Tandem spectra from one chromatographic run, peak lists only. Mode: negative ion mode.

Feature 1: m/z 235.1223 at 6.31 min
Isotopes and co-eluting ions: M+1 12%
178.098 : 1000
152.082 : 813

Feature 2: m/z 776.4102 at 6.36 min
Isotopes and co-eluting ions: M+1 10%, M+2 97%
776.409 : 1000
398.731 : 764
400.732 : 512
214.899 : 480
463.654 : 307
216.899 : 291

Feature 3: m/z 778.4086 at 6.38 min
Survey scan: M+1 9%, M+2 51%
778.404 : 1000
776.414 : 678
400.735 : 667
456.721 : 645
396.736 : 600
444.722 : 578
126.905 : 556
214.902 : 556
216.895 : 556
398.732 : 478
214.894 : 433

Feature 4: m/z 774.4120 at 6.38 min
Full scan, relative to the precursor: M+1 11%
774.418 : 1000
524.647 : 831

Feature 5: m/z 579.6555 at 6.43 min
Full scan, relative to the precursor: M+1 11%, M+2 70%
126.905 : 1000

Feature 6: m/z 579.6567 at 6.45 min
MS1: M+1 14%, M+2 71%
126.904 : 1000

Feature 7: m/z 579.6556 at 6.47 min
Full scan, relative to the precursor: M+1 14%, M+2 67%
126.907 : 1000
337.900 : 1000
339.894 : 938

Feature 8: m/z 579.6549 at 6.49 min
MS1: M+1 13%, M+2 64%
126.906 : 1000

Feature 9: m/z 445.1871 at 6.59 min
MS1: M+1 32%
126.904 : 1000

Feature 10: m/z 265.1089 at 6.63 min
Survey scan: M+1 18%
265.146 : 1000

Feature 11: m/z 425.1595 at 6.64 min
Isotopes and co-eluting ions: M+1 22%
167.021 : 1000

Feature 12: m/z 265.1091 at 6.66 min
121.030 : 1000
182.923 : 843
204.906 : 843
204.914 : 765

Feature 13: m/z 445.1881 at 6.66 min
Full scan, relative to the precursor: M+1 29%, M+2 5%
126.907 : 1000

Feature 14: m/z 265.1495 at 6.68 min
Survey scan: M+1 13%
265.148 : 1000

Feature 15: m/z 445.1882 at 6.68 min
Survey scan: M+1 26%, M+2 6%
126.903 : 1000

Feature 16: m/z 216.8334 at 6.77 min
172.844 : 1000

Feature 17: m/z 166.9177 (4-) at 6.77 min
167.142 : 1000

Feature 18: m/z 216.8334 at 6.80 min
172.843 : 1000

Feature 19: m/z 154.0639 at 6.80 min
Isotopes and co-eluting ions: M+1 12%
139.042 : 1000

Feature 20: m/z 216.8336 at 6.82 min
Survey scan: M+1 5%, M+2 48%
172.842 : 1000

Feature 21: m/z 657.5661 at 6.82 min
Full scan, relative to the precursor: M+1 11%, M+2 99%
250.752 : 1000
252.753 : 522
576.661 : 242

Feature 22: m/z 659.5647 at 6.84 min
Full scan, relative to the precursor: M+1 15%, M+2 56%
252.753 : 1000
126.906 : 930
250.753 : 419

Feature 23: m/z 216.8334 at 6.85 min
172.844 : 1000

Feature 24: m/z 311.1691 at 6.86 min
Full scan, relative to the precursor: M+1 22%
311.170 : 1000
188.939 : 128

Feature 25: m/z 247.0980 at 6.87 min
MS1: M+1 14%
120.022 : 1000

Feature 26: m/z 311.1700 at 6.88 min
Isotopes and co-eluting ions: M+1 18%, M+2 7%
311.171 : 1000
188.939 : 234
221.070 : 121
126.908 : 116

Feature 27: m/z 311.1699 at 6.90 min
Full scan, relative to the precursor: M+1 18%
311.171 : 1000

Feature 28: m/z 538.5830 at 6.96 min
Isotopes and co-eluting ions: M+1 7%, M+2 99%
405.223 : 1000
215.884 : 837

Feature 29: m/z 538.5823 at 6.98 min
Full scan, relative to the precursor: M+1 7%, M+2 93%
126.905 : 1000
379.310 : 712

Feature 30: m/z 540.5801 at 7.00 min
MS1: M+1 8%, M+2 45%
126.904 : 1000

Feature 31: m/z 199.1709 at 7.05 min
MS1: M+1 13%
120.913 : 1000

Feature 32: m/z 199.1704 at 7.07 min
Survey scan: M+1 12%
199.170 : 1000

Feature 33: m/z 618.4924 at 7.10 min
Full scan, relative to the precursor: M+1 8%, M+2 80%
126.906 : 1000
472.769 : 395
266.938 : 328

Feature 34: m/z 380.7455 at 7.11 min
207.136 : 1000
214.835 : 915

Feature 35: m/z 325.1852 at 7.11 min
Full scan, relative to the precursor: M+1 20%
325.185 : 1000

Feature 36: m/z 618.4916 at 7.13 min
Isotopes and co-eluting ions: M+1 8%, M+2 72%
126.906 : 1000

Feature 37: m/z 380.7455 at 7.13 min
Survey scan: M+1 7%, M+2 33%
170.845 : 1000
172.845 : 573
126.906 : 520
214.837 : 493

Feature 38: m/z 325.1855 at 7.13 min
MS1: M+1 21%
325.186 : 1000

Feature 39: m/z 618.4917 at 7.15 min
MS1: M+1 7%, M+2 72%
190.880 : 1000
216.834 : 541
218.051 : 435

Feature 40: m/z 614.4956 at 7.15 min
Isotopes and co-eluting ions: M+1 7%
182.822 : 1000
126.906 : 974

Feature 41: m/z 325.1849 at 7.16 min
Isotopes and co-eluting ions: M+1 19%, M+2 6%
325.187 : 1000
183.013 : 143

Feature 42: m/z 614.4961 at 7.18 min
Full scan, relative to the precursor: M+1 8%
126.907 : 1000

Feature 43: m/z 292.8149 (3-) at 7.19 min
188.938 : 1000
206.950 : 719
221.153 : 667
294.907 : 526
236.107 : 509
295.225 : 474
295.174 : 324

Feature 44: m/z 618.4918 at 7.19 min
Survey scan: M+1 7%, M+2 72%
252.753 : 1000
250.754 : 494
192.880 : 482
126.904 : 447

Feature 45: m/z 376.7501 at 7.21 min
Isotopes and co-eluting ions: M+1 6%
294.903 : 1000

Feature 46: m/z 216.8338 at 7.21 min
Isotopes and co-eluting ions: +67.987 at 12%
172.844 : 1000
172.852 : 622

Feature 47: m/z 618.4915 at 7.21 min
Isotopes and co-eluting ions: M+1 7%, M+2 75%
252.755 : 1000
270.807 : 846
268.809 : 808

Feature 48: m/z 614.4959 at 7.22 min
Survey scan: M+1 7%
230.813 : 1000
200.974 : 909

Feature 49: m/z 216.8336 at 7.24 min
172.843 : 1000

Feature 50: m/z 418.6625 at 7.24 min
126.906 : 1000

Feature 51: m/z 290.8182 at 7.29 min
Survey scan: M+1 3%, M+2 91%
126.904 : 1000

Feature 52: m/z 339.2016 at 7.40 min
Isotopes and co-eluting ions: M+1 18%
339.201 : 1000
339.188 : 213

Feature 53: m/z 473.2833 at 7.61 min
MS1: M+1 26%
473.285 : 1000
400.871 : 112

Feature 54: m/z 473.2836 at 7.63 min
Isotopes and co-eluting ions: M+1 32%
473.284 : 1000
346.837 : 246
284.477 : 195

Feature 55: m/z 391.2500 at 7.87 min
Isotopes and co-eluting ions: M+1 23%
220.149 : 1000
221.151 : 296

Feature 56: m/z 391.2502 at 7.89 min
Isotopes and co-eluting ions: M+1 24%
220.148 : 1000
247.173 : 306
232.184 : 296
231.177 : 291
221.152 : 242
219.139 : 218
231.168 : 105
163.150 : 86
191.143 : 74
275.167 : 74

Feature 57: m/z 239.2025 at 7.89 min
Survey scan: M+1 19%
239.203 : 1000
152.965 : 445

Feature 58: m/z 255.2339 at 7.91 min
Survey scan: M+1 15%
255.233 : 1000

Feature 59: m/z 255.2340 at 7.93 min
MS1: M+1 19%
255.233 : 1000
165.522 : 135

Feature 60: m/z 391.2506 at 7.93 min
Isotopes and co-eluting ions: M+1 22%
220.147 : 1000
247.167 : 317
219.141 : 255
231.177 : 185
221.150 : 139
232.185 : 131
205.125 : 89
275.161 : 77

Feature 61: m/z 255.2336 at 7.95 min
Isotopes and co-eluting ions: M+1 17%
255.235 : 1000
227.267 : 81

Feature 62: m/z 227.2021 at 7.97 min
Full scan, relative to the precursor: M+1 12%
227.201 : 1000
188.941 : 401

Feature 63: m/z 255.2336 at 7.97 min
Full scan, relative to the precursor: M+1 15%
255.235 : 1000

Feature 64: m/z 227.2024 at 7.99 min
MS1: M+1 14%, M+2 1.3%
227.202 : 1000

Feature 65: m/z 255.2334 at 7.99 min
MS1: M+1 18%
255.232 : 1000

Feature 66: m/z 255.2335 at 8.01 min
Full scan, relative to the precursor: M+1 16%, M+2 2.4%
255.234 : 1000

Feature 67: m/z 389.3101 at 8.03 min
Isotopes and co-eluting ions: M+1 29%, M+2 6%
227.205 : 1000

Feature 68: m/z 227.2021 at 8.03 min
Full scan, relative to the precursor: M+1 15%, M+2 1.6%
227.202 : 1000
188.941 : 28

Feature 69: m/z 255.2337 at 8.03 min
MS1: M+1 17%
255.234 : 1000

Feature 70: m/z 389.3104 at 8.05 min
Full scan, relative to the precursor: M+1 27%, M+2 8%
329.299 : 1000

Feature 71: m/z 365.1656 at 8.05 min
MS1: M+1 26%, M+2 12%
305.197 : 1000
365.165 : 479
219.090 : 268
306.199 : 193
260.935 : 157
290.167 : 154
289.158 : 117

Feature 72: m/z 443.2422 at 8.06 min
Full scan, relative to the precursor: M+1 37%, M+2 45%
365.163 : 1000
425.137 : 503
426.138 : 288

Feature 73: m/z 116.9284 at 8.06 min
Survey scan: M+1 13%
116.927 : 1000
100.925 : 268

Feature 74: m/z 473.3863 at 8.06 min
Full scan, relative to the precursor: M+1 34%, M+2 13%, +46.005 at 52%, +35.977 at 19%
126.906 : 1000

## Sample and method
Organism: Asparagopsis taxiformis
MS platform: Bruker timsTOF
Study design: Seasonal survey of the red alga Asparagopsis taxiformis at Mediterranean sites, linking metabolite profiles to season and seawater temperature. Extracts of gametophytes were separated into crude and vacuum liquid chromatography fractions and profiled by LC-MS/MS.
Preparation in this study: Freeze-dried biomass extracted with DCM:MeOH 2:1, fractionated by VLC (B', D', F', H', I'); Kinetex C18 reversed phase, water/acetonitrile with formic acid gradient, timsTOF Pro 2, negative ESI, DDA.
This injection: material: gametophyte thalli; time: Winter; sampling year: 2023
Title: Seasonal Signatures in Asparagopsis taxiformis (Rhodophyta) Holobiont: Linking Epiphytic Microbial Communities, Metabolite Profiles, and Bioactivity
